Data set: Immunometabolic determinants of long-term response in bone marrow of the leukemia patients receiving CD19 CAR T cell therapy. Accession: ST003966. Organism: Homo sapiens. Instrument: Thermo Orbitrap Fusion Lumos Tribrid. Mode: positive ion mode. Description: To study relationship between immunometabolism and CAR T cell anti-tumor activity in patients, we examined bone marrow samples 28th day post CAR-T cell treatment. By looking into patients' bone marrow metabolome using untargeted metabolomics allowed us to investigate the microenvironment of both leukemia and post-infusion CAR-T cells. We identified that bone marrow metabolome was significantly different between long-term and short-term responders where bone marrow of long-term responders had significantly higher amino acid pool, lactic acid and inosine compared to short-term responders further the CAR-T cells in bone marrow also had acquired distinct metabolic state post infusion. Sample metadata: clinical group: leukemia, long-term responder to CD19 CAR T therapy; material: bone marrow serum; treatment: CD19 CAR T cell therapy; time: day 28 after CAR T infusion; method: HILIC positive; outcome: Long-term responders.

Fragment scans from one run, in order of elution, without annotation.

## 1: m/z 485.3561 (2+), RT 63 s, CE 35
87.044 [16%]  89.059 [100%]  101.059 [18%]  103.075 [36%]  133.085 [41%]  145.122 [18%]  147.101 [24%]  159.137 [26%]  191.127 [12%]  467.387 [26%]

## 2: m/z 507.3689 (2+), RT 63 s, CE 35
87.043 [12%]  89.059 [79%]  103.075 [20%]  133.085 [34%]  147.101 [12%]  177.111 [13%]  178.290 [100%]  319.224 [12%]  589.524 [12%]  650.552 [12%]

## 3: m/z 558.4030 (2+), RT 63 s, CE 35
89.059 [100%]  101.059 [34%]  103.075 [28%]  133.085 [50%]  134.786 [23%]  145.122 [31%]  147.101 [34%]  178.285 [74%]  571.857 [22%]  994.376 [23%]

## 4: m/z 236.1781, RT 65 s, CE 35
58.065 [5%]  59.068 [1%]  86.096 [100%]  87.099 [54%]

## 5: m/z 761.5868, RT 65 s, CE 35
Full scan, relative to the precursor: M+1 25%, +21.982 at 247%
71.073 [1%]  86.096 [11%]  87.099 [2%]  98.984 [2%]  104.107 [1%]  124.999 [7%]  184.073 [100%]  185.076 [15%]  186.078 [2%]  761.589 [4%]

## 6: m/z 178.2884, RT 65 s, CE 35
45.011 [29%]  58.065 [35%]  65.001 [30%]  91.054 [100%]  122.892 [29%]  137.071 [38%]  167.137 [29%]

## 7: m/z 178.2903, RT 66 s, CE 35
43.987 [33%]  81.070 [43%]  88.021 [38%]  91.054 [100%]

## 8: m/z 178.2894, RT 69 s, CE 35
48.683 [8%]  54.346 [9%]  64.852 [8%]  70.770 [9%]  91.054 [25%]  132.134 [7%]  132.173 [8%]  178.289 [100%]

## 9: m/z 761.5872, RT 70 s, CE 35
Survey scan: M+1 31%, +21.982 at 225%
71.073 [1%]  86.096 [11%]  87.100 [2%]  98.984 [1%]  125.000 [8%]  184.073 [100%]  185.076 [15%]  186.077 [2%]  761.586 [5%]

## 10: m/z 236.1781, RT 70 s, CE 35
58.065 [5%]  59.068 [1%]  86.096 [100%]  87.099 [54%]

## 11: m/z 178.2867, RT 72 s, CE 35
44.015 [29%]  45.033 [34%]  58.065 [54%]  65.958 [38%]  91.054 [100%]  92.049 [40%]  114.041 [30%]  137.071 [68%]  148.139 [25%]

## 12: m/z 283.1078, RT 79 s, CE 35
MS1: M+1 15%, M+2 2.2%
59.049 [54%]  65.961 [44%]  67.054 [49%]  89.059 [50%]  128.987 [46%]  133.135 [52%]  147.178 [52%]  195.982 [42%]  242.100 [100%]

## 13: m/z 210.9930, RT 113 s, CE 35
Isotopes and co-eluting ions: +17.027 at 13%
43.018 [73%]  55.018 [42%]  55.054 [76%]  67.054 [46%]  69.070 [46%]  70.065 [37%]  81.070 [76%]  93.069 [35%]  95.085 [100%]  109.101 [38%]

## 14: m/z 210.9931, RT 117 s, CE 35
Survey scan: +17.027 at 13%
43.018 [62%]  55.054 [47%]  67.054 [100%]  69.070 [46%]  81.070 [85%]  91.054 [36%]  93.070 [41%]  95.085 [78%]  109.101 [43%]  190.038 [37%]

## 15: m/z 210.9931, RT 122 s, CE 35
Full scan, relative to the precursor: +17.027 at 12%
43.018 [78%]  55.054 [79%]  57.070 [34%]  67.054 [98%]  69.070 [37%]  81.070 [69%]  86.945 [38%]  95.085 [100%]  164.977 [39%]  170.071 [37%]

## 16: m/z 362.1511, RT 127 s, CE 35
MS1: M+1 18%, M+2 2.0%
77.058 [38%]  86.917 [51%]  212.899 [43%]  262.106 [61%]  263.109 [100%]  320.168 [62%]

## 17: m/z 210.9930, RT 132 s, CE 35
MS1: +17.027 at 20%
43.018 [39%]  53.042 [44%]  55.054 [83%]  67.054 [90%]  69.070 [58%]  81.070 [100%]  95.085 [95%]  109.101 [67%]  159.965 [35%]  170.070 [40%]

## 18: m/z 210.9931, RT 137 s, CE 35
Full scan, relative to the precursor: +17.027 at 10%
41.038 [38%]  43.018 [53%]  55.054 [100%]  67.054 [84%]  81.044 [40%]  81.070 [66%]  93.069 [42%]  95.085 [82%]  165.070 [34%]  170.070 [32%]

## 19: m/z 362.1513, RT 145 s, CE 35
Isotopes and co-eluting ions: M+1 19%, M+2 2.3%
231.759 [59%]  262.106 [68%]  263.109 [100%]  266.794 [66%]  269.030 [62%]  272.213 [64%]

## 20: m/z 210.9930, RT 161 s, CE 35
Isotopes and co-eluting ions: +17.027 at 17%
42.034 [44%]  43.018 [80%]  55.054 [93%]  67.054 [100%]  69.070 [45%]  81.045 [81%]  81.070 [86%]  91.054 [50%]  95.085 [64%]  101.919 [40%]

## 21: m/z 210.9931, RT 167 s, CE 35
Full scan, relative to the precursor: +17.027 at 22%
47.900 [38%]  51.074 [34%]  55.054 [53%]  67.054 [49%]  81.044 [100%]  81.070 [41%]  95.085 [65%]  98.973 [36%]

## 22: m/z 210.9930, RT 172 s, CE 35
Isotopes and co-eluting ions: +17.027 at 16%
43.018 [66%]  52.014 [47%]  55.054 [94%]  64.909 [49%]  67.054 [55%]  81.044 [100%]

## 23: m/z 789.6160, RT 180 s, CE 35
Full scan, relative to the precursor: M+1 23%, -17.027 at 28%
71.073 [1%]  86.096 [13%]  87.100 [2%]  98.984 [1%]  104.107 [1%]  125.000 [8%]  184.073 [100%]  185.077 [18%]  186.078 [5%]  789.619 [5%]

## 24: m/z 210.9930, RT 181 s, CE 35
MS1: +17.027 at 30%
51.072 [44%]  52.903 [42%]  52.979 [45%]  53.004 [36%]  55.054 [47%]  67.054 [89%]  81.044 [43%]  95.085 [100%]  103.050 [46%]

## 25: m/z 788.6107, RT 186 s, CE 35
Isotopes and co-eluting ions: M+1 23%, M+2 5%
86.096 [12%]  87.100 [1%]  98.984 [1%]  104.107 [1%]  125.000 [8%]  184.073 [100%]  185.077 [11%]  186.078 [5%]  788.611 [5%]

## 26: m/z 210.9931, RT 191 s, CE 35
43.018 [69%]  47.996 [43%]  55.054 [54%]  61.023 [47%]  64.043 [41%]  67.054 [92%]  79.054 [62%]  81.044 [48%]  81.069 [60%]  95.085 [100%]

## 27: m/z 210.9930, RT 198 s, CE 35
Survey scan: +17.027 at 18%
43.018 [59%]  55.054 [100%]  59.060 [47%]  67.054 [94%]  69.070 [63%]  81.070 [60%]  83.085 [44%]  93.070 [48%]  95.085 [55%]  109.101 [44%]

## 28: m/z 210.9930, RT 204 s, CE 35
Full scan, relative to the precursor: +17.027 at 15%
43.018 [62%]  55.054 [99%]  59.060 [65%]  67.054 [94%]  79.054 [38%]  81.070 [67%]  91.054 [32%]  95.085 [100%]  98.038 [28%]  109.101 [36%]

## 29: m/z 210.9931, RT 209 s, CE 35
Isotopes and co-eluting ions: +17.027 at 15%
43.018 [69%]  51.044 [35%]  55.054 [87%]  59.060 [77%]  67.054 [83%]  81.070 [88%]  93.070 [38%]  95.085 [100%]  109.101 [41%]  207.129 [43%]

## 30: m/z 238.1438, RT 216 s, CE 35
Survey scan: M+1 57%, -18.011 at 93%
44.049 [17%]  62.060 [14%]  70.065 [12%]  72.044 [14%]  91.054 [14%]  102.091 [67%]  109.064 [12%]  121.064 [37%]  149.096 [100%]  220.133 [19%]

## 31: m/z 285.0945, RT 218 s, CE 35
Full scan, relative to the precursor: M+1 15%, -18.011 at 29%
50.047 [12%]  59.911 [15%]  86.941 [13%]  229.032 [14%]  253.068 [43%]  257.063 [29%]  268.091 [47%]  285.094 [100%]

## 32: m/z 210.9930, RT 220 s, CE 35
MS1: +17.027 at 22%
43.018 [56%]  53.053 [33%]  55.054 [87%]  59.060 [68%]  67.054 [47%]  69.070 [54%]  81.070 [64%]  93.069 [32%]  95.085 [100%]  109.101 [47%]

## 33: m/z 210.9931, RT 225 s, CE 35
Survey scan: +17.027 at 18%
43.018 [54%]  54.898 [37%]  55.054 [100%]  59.060 [88%]  67.054 [52%]  81.070 [44%]  95.085 [66%]  109.101 [38%]  130.087 [31%]  170.106 [34%]

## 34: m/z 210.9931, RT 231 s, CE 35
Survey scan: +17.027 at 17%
43.018 [72%]  55.054 [93%]  59.060 [54%]  67.054 [100%]  79.054 [40%]  81.044 [38%]  81.070 [67%]  95.085 [82%]  146.056 [34%]  165.891 [32%]

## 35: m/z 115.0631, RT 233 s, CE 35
42.034 [1%]  43.029 [8%]  44.049 [100%]  45.046 [12%]  45.053 [73%]  48.031 [1%]  58.045 [1%]  87.075 [1%]  115.063 [6%]

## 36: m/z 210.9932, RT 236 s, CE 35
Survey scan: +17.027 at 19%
43.018 [56%]  55.054 [91%]  67.054 [62%]  73.063 [39%]  81.070 [64%]  95.085 [100%]  100.007 [41%]  118.093 [37%]  151.197 [40%]  193.170 [46%]

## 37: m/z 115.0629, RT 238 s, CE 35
42.034 [2%]  43.029 [7%]  44.026 [2%]  44.049 [100%]  45.046 [14%]  45.053 [74%]  70.890 [2%]  73.048 [2%]  113.090 [2%]  115.063 [8%]

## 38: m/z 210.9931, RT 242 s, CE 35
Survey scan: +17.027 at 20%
43.018 [66%]  55.054 [90%]  64.082 [59%]  67.054 [97%]  81.069 [100%]  93.070 [57%]  94.957 [55%]  95.085 [65%]  124.055 [57%]  154.123 [61%]

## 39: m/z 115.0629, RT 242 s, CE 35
43.029 [7%]  44.049 [100%]  45.046 [10%]  45.053 [70%]  50.959 [1%]  68.028 [2%]  115.063 [7%]

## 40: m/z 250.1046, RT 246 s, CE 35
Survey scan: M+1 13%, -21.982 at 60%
44.049 [15%]  114.066 [100%]

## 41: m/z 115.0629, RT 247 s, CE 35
43.029 [9%]  44.026 [2%]  44.049 [100%]  45.046 [10%]  45.053 [77%]  55.053 [1%]  115.063 [8%]

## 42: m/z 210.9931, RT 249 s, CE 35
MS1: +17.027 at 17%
43.018 [47%]  55.054 [89%]  61.994 [39%]  67.054 [50%]  95.085 [100%]  101.014 [42%]  107.891 [40%]  114.911 [38%]  136.060 [38%]  143.109 [39%]

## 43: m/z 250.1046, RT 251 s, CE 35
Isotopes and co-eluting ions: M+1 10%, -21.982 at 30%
44.049 [15%]  86.071 [1%]  114.066 [100%]

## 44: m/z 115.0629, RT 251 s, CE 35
43.029 [9%]  44.017 [2%]  44.049 [100%]  45.046 [10%]  45.053 [70%]  54.950 [2%]  61.961 [2%]  115.063 [8%]

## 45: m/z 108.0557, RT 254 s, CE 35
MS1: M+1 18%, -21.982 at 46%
54.034 [10%]  68.037 [1%]  81.044 [100%]  99.055 [2%]  108.055 [15%]

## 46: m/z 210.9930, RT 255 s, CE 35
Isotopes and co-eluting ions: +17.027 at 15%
43.018 [100%]  55.054 [90%]  58.064 [64%]  67.054 [71%]  79.054 [65%]  80.889 [60%]  91.054 [60%]  95.085 [97%]  204.260 [69%]

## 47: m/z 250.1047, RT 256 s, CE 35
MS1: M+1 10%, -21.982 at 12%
44.049 [16%]  86.071 [1%]  114.066 [100%]  178.289 [1%]

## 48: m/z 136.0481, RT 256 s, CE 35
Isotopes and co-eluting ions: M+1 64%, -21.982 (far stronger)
53.008 [99%]  62.091 [100%]  99.885 [86%]  104.996 [97%]

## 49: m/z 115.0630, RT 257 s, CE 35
43.029 [8%]  44.049 [100%]  45.046 [15%]  45.053 [72%]  70.036 [2%]  78.065 [3%]  115.063 [6%]

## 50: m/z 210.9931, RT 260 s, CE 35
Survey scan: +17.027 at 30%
43.018 [100%]  55.054 [77%]  67.054 [51%]  69.070 [48%]  81.070 [85%]  93.100 [46%]  95.085 [85%]  144.186 [39%]  151.123 [46%]  208.088 [39%]

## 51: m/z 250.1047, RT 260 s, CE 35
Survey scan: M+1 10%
44.049 [15%]  86.071 [1%]  114.066 [100%]

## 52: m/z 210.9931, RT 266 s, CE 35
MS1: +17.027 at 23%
43.018 [74%]  51.909 [31%]  55.054 [84%]  67.054 [100%]  69.070 [55%]  81.070 [69%]  83.085 [42%]  91.054 [45%]  95.085 [73%]  109.101 [38%]

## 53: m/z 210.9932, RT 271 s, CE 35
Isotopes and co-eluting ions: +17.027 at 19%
43.018 [51%]  55.054 [100%]  62.022 [45%]  67.054 [68%]  81.070 [94%]  85.945 [54%]  91.015 [44%]  95.085 [92%]  151.123 [42%]  195.087 [42%]

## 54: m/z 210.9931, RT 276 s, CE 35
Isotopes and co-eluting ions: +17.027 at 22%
41.038 [50%]  43.018 [51%]  55.054 [76%]  67.054 [91%]  81.070 [77%]  83.085 [46%]  92.931 [46%]  95.085 [100%]  151.122 [45%]  198.033 [43%]

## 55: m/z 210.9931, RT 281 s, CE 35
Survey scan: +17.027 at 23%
43.018 [76%]  55.054 [100%]  57.070 [41%]  67.054 [62%]  81.070 [71%]  95.060 [56%]  95.085 [82%]  107.085 [42%]  109.100 [40%]  193.133 [38%]

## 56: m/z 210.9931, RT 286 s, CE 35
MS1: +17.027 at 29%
43.018 [94%]  51.017 [39%]  55.054 [72%]  67.054 [100%]  79.054 [59%]  81.070 [76%]  83.085 [64%]  91.054 [38%]  95.085 [100%]  117.873 [41%]

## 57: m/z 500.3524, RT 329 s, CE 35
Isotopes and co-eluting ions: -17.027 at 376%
68.003 [25%]  104.107 [100%]  105.110 [53%]  116.128 [26%]  116.994 [28%]  184.073 [88%]  185.077 [47%]  186.077 [71%]  187.081 [30%]  500.350 [43%]

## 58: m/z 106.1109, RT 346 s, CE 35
42.050 [23%]  55.059 [26%]  55.062 [22%]  58.065 [38%]  60.081 [85%]  61.084 [23%]  106.111 [100%]

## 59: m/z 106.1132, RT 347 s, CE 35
41.333 [46%]  48.301 [45%]  50.726 [67%]  51.066 [60%]  51.626 [41%]  57.207 [43%]  57.237 [47%]  60.081 [100%]  63.689 [40%]  64.277 [37%]

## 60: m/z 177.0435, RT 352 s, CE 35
41.950 [37%]  44.049 [51%]  45.033 [49%]  46.987 [42%]  55.967 [48%]  134.096 [100%]

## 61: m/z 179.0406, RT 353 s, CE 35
45.033 [56%]  55.084 [49%]  68.090 [45%]  73.028 [97%]  98.093 [53%]  99.080 [63%]  120.080 [100%]  129.128 [51%]

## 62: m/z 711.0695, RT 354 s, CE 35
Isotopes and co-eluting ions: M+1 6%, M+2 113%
71.037 [16%]  88.063 [9%]  177.043 [100%]  179.040 [60%]  283.049 [49%]  285.047 [71%]  287.044 [16%]  336.053 [13%]  338.050 [27%]  340.047 [8%]

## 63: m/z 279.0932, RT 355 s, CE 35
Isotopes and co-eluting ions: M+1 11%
62.025 [30%]  76.931 [32%]  101.871 [29%]  169.046 [30%]  201.045 [50%]  206.820 [31%]  219.056 [100%]  259.173 [37%]  272.018 [35%]  279.093 [74%]

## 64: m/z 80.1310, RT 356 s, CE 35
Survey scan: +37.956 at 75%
44.046 [28%]  60.074 [31%]  61.092 [18%]  61.966 [15%]  62.088 [100%]

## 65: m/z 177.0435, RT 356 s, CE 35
41.038 [75%]  46.024 [92%]  108.138 [90%]  134.096 [100%]

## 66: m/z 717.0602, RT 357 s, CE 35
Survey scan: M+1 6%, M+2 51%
71.037 [13%]  177.043 [39%]  179.040 [100%]  181.037 [58%]  285.047 [48%]  287.044 [75%]  289.041 [34%]  338.050 [10%]  340.047 [21%]  342.044 [17%]

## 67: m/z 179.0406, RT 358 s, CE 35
44.128 [68%]  45.233 [72%]  45.735 [85%]  50.726 [100%]  54.618 [64%]  68.184 [69%]  80.240 [63%]  83.519 [69%]  87.340 [67%]  98.316 [66%]

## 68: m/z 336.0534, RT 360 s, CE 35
50.725 [55%]  63.401 [40%]  71.037 [46%]  83.683 [42%]  131.116 [43%]  178.288 [100%]  254.254 [44%]  261.608 [40%]  277.490 [40%]  303.629 [42%]

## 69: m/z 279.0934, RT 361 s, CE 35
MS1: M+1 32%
54.984 [54%]  56.986 [54%]  171.063 [68%]  219.055 [68%]  270.150 [54%]  279.093 [100%]

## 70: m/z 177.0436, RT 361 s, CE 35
41.954 [64%]  45.033 [100%]  49.064 [79%]  54.894 [69%]  114.985 [73%]

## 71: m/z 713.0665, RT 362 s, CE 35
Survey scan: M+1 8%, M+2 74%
177.043 [90%]  179.040 [100%]  181.037 [21%]  283.049 [15%]  285.047 [36%]  287.044 [20%]  336.053 [10%]  338.050 [38%]  340.047 [27%]  342.044 [6%]

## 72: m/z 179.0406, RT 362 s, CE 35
45.033 [100%]  48.982 [77%]  59.990 [72%]  73.028 [78%]  88.904 [76%]  136.126 [77%]

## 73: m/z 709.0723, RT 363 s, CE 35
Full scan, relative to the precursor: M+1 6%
71.037 [11%]  88.063 [8%]  177.043 [100%]  179.040 [28%]  230.046 [5%]  283.049 [62%]  285.047 [38%]  336.053 [23%]  338.050 [16%]  389.057 [3%]

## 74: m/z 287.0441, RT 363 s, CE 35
57.977 [84%]  90.018 [78%]  93.043 [81%]  159.119 [91%]  176.900 [100%]  276.079 [95%]

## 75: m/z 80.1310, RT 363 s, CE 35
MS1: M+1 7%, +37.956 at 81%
44.046 [21%]  44.928 [15%]  51.021 [15%]  60.074 [31%]  62.088 [100%]  71.035 [14%]

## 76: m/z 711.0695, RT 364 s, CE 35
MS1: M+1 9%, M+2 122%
177.043 [100%]  179.040 [67%]  181.037 [7%]  283.049 [23%]  285.046 [36%]  287.044 [10%]  336.052 [18%]  337.052 [3%]  338.050 [30%]  340.047 [8%]

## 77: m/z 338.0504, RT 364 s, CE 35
61.892 [60%]  67.054 [67%]  88.063 [62%]  100.918 [56%]  153.027 [64%]  176.025 [60%]  253.104 [100%]

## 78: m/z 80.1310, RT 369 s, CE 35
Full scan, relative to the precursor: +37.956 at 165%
44.046 [31%]  60.074 [15%]  62.088 [100%]  73.042 [10%]

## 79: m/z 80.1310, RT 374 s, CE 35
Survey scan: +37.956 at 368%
40.048 [10%]  44.046 [36%]  52.990 [13%]  55.025 [10%]  60.074 [29%]  61.979 [10%]  62.088 [100%]  67.894 [10%]

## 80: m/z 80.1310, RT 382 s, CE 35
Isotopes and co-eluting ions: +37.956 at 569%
42.042 [10%]  44.046 [32%]  54.942 [11%]  60.074 [19%]  62.088 [100%]

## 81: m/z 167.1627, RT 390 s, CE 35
42.034 [2%]  79.054 [6%]  92.057 [4%]  94.073 [7%]  95.049 [2%]  96.052 [2%]  104.057 [38%]  108.052 [3%]  121.084 [100%]  132.052 [1%]

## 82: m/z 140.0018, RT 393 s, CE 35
56.965 [39%]  57.934 [100%]  69.044 [40%]  74.096 [36%]  94.048 [45%]  95.060 [53%]  97.076 [48%]  98.984 [87%]  99.066 [51%]  123.091 [35%]

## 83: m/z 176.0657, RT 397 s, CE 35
58.065 [12%]  59.060 [4%]  59.073 [17%]  118.086 [100%]

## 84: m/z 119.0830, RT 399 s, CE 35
49.048 [2%]  58.065 [72%]  59.068 [100%]  59.073 [41%]  60.076 [52%]  116.960 [2%]

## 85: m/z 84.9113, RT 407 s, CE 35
42.034 [2%]  43.018 [6%]  43.037 [1%]  56.049 [1%]  84.911 [100%]

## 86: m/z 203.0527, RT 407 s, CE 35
46.968 [53%]  58.065 [37%]  61.927 [37%]  102.091 [40%]  130.065 [100%]  143.025 [70%]  157.076 [100%]  185.070 [59%]  186.114 [39%]  188.840 [39%]

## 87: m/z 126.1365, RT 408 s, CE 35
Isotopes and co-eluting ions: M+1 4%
41.038 [2%]  62.088 [3%]  69.033 [2%]  81.044 [4%]  83.060 [1%]  84.911 [100%]  109.076 [3%]

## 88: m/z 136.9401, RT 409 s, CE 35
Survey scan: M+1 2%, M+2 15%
55.036 [92%]  61.897 [90%]  76.878 [85%]  94.065 [100%]  118.959 [79%]

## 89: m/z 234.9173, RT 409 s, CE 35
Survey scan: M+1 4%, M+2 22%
58.065 [4%]  86.096 [100%]  136.940 [55%]

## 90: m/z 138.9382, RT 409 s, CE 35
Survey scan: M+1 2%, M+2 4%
40.961 [100%]

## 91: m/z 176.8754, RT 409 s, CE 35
45.033 [14%]  69.993 [7%]  117.984 [8%]  118.086 [21%]  146.932 [8%]  176.875 [100%]

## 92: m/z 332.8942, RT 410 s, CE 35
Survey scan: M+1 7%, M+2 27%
136.940 [100%]  234.917 [1%]

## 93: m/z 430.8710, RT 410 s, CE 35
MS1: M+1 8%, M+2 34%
136.940 [100%]  234.917 [32%]

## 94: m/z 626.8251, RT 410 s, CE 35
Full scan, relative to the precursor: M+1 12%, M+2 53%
136.940 [100%]  234.917 [67%]  332.894 [36%]

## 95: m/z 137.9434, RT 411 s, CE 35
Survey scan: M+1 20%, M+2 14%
44.428 [72%]  46.540 [69%]  50.725 [100%]  58.388 [56%]  65.361 [56%]  65.737 [66%]  76.326 [59%]  93.058 [72%]  99.575 [65%]  122.203 [71%]

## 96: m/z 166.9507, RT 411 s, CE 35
40.961 [39%]  42.034 [19%]  50.075 [11%]  54.974 [12%]  54.977 [15%]  54.983 [12%]  104.057 [43%]  112.886 [14%]  121.084 [100%]

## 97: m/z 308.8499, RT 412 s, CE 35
112.895 [100%]  136.940 [6%]

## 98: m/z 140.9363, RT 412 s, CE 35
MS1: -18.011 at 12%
40.961 [100%]  47.565 [1%]  50.725 [2%]  95.060 [1%]

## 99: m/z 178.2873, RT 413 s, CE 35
40.961 [100%]  69.049 [7%]  75.992 [8%]  77.905 [7%]  87.953 [8%]  91.054 [13%]  93.021 [7%]  165.793 [8%]

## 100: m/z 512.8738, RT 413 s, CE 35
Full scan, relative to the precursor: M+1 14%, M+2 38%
136.940 [100%]  218.943 [20%]  234.917 [35%]  316.920 [12%]  332.894 [2%]

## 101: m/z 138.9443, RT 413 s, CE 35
40.961 [100%]

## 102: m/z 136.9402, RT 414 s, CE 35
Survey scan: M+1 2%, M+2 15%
42.114 [100%]  46.101 [93%]  56.661 [87%]  70.223 [87%]  81.447 [87%]  86.161 [88%]  88.345 [96%]  93.666 [87%]  98.678 [92%]  108.456 [86%]

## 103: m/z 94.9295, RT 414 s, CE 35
54.034 [37%]  67.054 [16%]  68.049 [26%]  94.929 [100%]

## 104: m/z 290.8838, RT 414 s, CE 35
56.001 [1%]  57.070 [2%]  85.101 [1%]  89.059 [2%]  94.929 [100%]  96.890 [1%]  98.959 [1%]  128.010 [1%]  134.861 [1%]  185.840 [1%]

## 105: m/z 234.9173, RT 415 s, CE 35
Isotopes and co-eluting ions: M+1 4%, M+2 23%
58.065 [4%]  86.096 [100%]  136.940 [15%]

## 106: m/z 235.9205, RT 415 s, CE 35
58.065 [4%]  86.096 [100%]  87.099 [7%]

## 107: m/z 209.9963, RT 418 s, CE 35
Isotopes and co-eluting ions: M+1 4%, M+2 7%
43.018 [28%]  67.054 [31%]  79.893 [30%]  87.044 [100%]  94.116 [29%]  101.987 [30%]  151.122 [40%]  198.956 [29%]

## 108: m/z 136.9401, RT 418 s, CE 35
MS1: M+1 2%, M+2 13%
42.034 [36%]  47.981 [38%]  65.038 [72%]  91.054 [46%]  92.057 [77%]  94.065 [100%]  95.060 [35%]  96.866 [34%]  105.041 [36%]

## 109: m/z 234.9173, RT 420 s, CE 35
58.065 [4%]  86.096 [100%]

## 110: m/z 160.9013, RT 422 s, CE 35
44.049 [73%]  50.024 [63%]  50.916 [70%]  51.007 [77%]  52.972 [73%]  58.065 [77%]  60.079 [73%]  88.075 [100%]  91.054 [73%]  160.901 [97%]

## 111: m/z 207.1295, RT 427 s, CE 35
45.968 [26%]  77.050 [24%]  78.103 [24%]  85.028 [100%]  86.031 [94%]  87.032 [42%]  88.036 [60%]  118.033 [24%]  121.975 [28%]  177.936 [24%]

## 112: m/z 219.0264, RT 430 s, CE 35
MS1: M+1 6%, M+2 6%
50.726 [60%]  61.809 [37%]  69.548 [37%]  83.833 [34%]  90.753 [36%]  100.841 [39%]  116.003 [40%]  139.384 [38%]  178.285 [100%]  178.294 [49%]

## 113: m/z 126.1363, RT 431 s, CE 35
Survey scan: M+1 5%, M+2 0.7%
42.042 [15%]  43.045 [17%]  44.046 [11%]  48.074 [13%]  60.074 [13%]  61.092 [15%]  62.088 [74%]  62.095 [39%]  63.092 [100%]  81.044 [20%]

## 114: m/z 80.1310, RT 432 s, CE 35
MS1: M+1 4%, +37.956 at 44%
42.042 [10%]  43.045 [7%]  44.046 [39%]  45.050 [19%]  54.034 [6%]  60.074 [25%]  61.078 [24%]  61.092 [7%]  62.088 [100%]  63.092 [93%]

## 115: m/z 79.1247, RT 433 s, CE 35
43.040 [8%]  44.046 [11%]  50.726 [11%]  60.074 [9%]  61.082 [36%]  61.092 [88%]  62.088 [23%]  62.098 [27%]  62.099 [7%]  79.124 [100%]

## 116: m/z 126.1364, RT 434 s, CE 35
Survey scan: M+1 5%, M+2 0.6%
50.726 [9%]  51.439 [6%]  60.035 [7%]  62.098 [38%]  80.131 [100%]  81.134 [10%]  82.137 [11%]  88.257 [6%]  109.888 [6%]  115.894 [6%]

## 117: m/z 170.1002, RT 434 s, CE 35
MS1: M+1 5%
62.982 [3%]  68.049 [6%]  70.065 [7%]  81.918 [3%]  92.981 [3%]  111.091 [6%]  116.847 [3%]  128.953 [6%]  170.100 [100%]

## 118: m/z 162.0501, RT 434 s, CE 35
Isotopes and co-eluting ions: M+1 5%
52.935 [2%]  57.035 [2%]  81.955 [2%]  86.923 [2%]  97.028 [3%]  162.050 [100%]
